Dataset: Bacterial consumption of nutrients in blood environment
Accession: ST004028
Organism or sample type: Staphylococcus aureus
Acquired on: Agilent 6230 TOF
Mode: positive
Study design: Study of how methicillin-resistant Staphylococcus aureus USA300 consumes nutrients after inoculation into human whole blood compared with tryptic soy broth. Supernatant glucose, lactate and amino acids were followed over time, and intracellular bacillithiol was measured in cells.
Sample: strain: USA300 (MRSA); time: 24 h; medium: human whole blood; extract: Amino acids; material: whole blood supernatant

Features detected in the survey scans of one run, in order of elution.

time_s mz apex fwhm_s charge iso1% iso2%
868 182.105 2.2e4 25 - - -
868 246.124 9.2e3 30 - - -
868 307.138 9.0e3 23 - - -
868 307.262 7.9e3 14 - - -
868 272.095 6.4e3 18 - - -
869 232.105 1.0e4 14 - - -
869 307.267 9.3e3 20 - - -
870 322.190 1.7e4 7 - - -
870 123.015 1.6e4 7 - - -
870 176.142 6.3e3 147 - - -
871 238.114 1.0e4 62 - - -
871 263.167 9.4e3 13 - - -
871 170.081 9.2e3 22 - - -
871 288.113 7.9e3 8 - - -
872 176.042 8.0e3 109 - - -
872 351.178 7.6e3 16 - - -
873 158.968 9.3e3 30 - - -
873 251.177 7.6e3 12 - - -
873 216.081 7.4e3 13 - - -
875 322.186 1.6e4 7 - - -
875 159.013 8.2e3 9 - - -
875 323.172 7.8e3 27 - - -
875 339.177 6.5e3 9 - - -
876 178.125 3.0e4 152 - - -
876 270.114 1.0e4 10 - - -
876 252.024 8.2e3 9 - - -
876 296.159 6.8e3 9 - - -
877 171.093 1.4e4 26 - - -
877 222.110 1.0e4 23 - - -
877 199.126 7.1e3 7 - - -
878 182.069 1.3e4 15 - - -
878 74.528 1.0e4 90 - - -
878 272.091 7.6e3 56 - - -
879 297.152 8.1e3 6 - - -
879 218.146 6.2e3 5 - - -
881 182.115 2.0e4 15 - - -
882 127.049 2.6e4 11 - - -
882 295.206 1.7e4 76 - - -
882 271.107 1.5e4 55 - - -
882 175.026 1.2e4 37 - - -
882 249.184 1.1e4 22 - - -
882 287.094 1.0e4 48 - - -
882 266.160 8.6e3 9 - - -
882 297.148 7.5e3 8 - - -
882 273.090 6.4e3 18 - - -
883 295.154 2.8e4 144 - - -
883 281.148 9.1e3 19 - - -
884 288.116 7.7e3 11 - - -
885 213.103 1.2e4 116 - - -
886 223.099 1.3e4 13 - - -
886 265.178 1.1e4 14 - - -
886 264.216 9.5e3 16 - - -
886 200.031 8.0e3 4 - - -
886 276.086 6.9e3 17 - - -
887 246.069 1.4e4 40 - - -
887 219.060 6.6e3 27 - - -
888 305.131 7.6e3 14 - - -
888 291.111 6.9e3 42 - - -
888 283.284 6.6e3 50 - - -
889 235.119 1.4e4 4 - - -
889 251.176 7.4e3 7 - - -
889 184.552 7.3e3 7 - - -
890 262.095 9.5e3 10 - - -
890 219.058 6.4e3 19 - - -
891 322.190 1.6e4 24 - - -
891 142.085 6.8e3 13 - - -
892 250.182 2.3e4 120 - - -
892 144.120 1.3e4 80 - - -
892 84.995 1.0e4 72 - - -
893 127.070 2.9e4 15 - - -
894 263.171 9.8e3 55 - - -
894 327.138 8.2e3 13 - - -
896 127.032 2.7e4 15 - - -
896 132.099 1.5e4 116 - - -
896 222.113 9.5e3 13 - - -
897 236.088 8.8e3 12 - - -
899 293.148 1.9e4 54 - - -
899 228.098 1.8e4 10 - - -
899 182.993 7.5e3 60 - - -
900 127.048 2.6e4 7 - - -
900 276.214 6.3e3 34 - - -
901 251.121 1.9e4 142 - - -
901 327.110 9.0e3 10 - - -
901 192.058 8.8e3 28 - - -
901 188.060 7.5e3 8 - - -
901 323.165 6.8e3 6 - - -
902 170.076 9.1e3 11 - - -
902 254.113 7.1e3 12 - - -
905 223.097 1.4e4 18 - - -
905 303.095 7.9e3 32 - - -
905 273.168 7.1e3 142 - - -
907 246.125 8.6e3 6 - - -
907 228.198 7.6e3 75 - - -
907 113.049 7.6e3 44 - - -
908 249.107 1.3e4 65 - - -
908 232.107 9.1e3 49 - - -
908 305.132 7.9e3 9 - - -
909 249.185 1.2e4 62 - - -
909 262.091 8.3e3 8 - - -
909 297.151 7.6e3 13 - - -
910 351.184 8.6e3 12 - - -
910 232.110 8.6e3 8 - - -
910 381.216 7.7e3 136 - - -
910 251.176 7.4e3 8 - - -
910 291.114 6.8e3 10 - - -
910 335.188 6.4e3 26 - - -
911 235.124 1.5e4 15 - - -
911 76.037 1.3e4 7 - - -
911 279.150 1.3e4 18 - - -
911 67.522 6.6e3 143 - - -
912 263.093 1.3e4 9 - - -
912 170.076 8.3e3 13 - - -
912 399.249 7.6e3 42 - - -
913 322.187 1.8e4 72 - - -
913 236.084 7.8e3 10 - - -
914 127.051 2.7e4 10 - - -
914 277.147 8.5e3 6 - - -
914 327.136 8.2e3 13 - - -
914 153.076 8.0e3 7 - - -
915 222.112 1.0e4 19 - - -
915 263.169 8.7e3 9 - - -
915 296.163 6.2e3 20 - - -
916 241.106 3.0e4 45 - - -
916 182.106 2.2e4 71 - - -
916 158.968 8.8e3 9 - - -
916 192.059 8.2e3 12 - - -
917 229.122 1.5e4 27 - - -
917 171.092 1.4e4 37 - - -
917 115.081 1.1e4 58 - - -
917 339.180 7.0e3 15 - - -
918 223.092 1.4e4 11 - - -
918 199.130 7.1e3 10 - - -
919 246.069 1.3e4 12 - - -
919 249.105 1.3e4 13 - - -
919 302.972 6.9e3 17 - - -
919 236.135 6.2e3 19 - - -
920 265.176 1.1e4 120 - - -
921 309.143 9.9e3 72 - - -
921 232.107 8.9e3 5 - - -
921 191.065 8.7e3 8 - - -
922 223.097 1.4e4 19 - - -
922 246.124 9.4e3 12 - - -
922 281.156 9.3e3 5 - - -
922 172.091 6.5e3 9 - - -
923 150.124 1.1e4 159 - - -
923 251.177 8.0e3 9 - - -
923 280.168 7.4e3 20 - - -
923 279.213 6.8e3 24 - - -
924 237.111 2.4e4 141 - - -
924 327.138 7.8e3 14 - - -
925 383.152 2.2e4 77 - - -
925 249.108 1.3e4 13 - - -
925 233.089 1.1e4 21 - - -
927 303.098 7.8e3 7 - - -
927 199.126 6.9e3 7 - - -
928 254.112 8.4e3 11 - - -
928 199.132 7.2e3 11 - - -
929 263.173 9.1e3 12 - - -
929 490.226 6.7e3 51 - - -
931 293.143 1.7e4 6 - - -
931 170.079 9.8e3 15 - - -
931 238.117 8.9e3 29 - - -
931 254.106 7.7e3 12 - - -
931 381.209 7.7e3 16 - - -
932 307.135 8.5e3 10 - - -
933 265.172 8.3e3 6 - - -
935 215.116 1.7e4 8 - - -
936 249.100 1.2e4 5 - - -
936 171.088 1.2e4 15 - - -
936 319.145 7.6e3 10 - - -
937 210.104 2.0e4 202 - - -
938 196.095 1.5e4 85 - - -
938 238.113 8.1e3 8 - - -
939 279.095 9.3e3 7 - - -
939 176.042 8.8e3 293 - - -
940 175.027 1.1e4 46 - - -
940 235.081 1.1e4 8 - - -
940 192.058 1.0e4 16 - - -
940 192.097 7.4e3 16 - - -
941 237.105 1.8e4 18 - - -
941 205.055 1.4e4 43 - - -
941 223.090 1.2e4 15 - - -
941 204.545 7.2e3 211 - - -
941 133.559 6.3e3 95 - - -
942 112.554 1.3e4 30 - - -
942 135.014 9.3e3 115 - - -
942 142.075 9.0e3 49 - - -
942 216.074 8.5e3 20 - - -
942 276.083 8.4e3 27 - - -
942 113.048 8.0e3 43 - - -
942 189.060 7.7e3 11 - - -
942 293.042 6.8e3 6 - - -
942 204.033 6.3e3 14 - - -
942 266.092 6.2e3 4 - - -
943 228.099 2.5e4 58 - - -
943 294.014 1.3e4 17 - - -
943 232.104 1.0e4 23 - - -
943 153.075 8.0e3 138 - - -
943 419.973 7.9e3 321 - - -
944 378.952 1.4e4 410 - - -
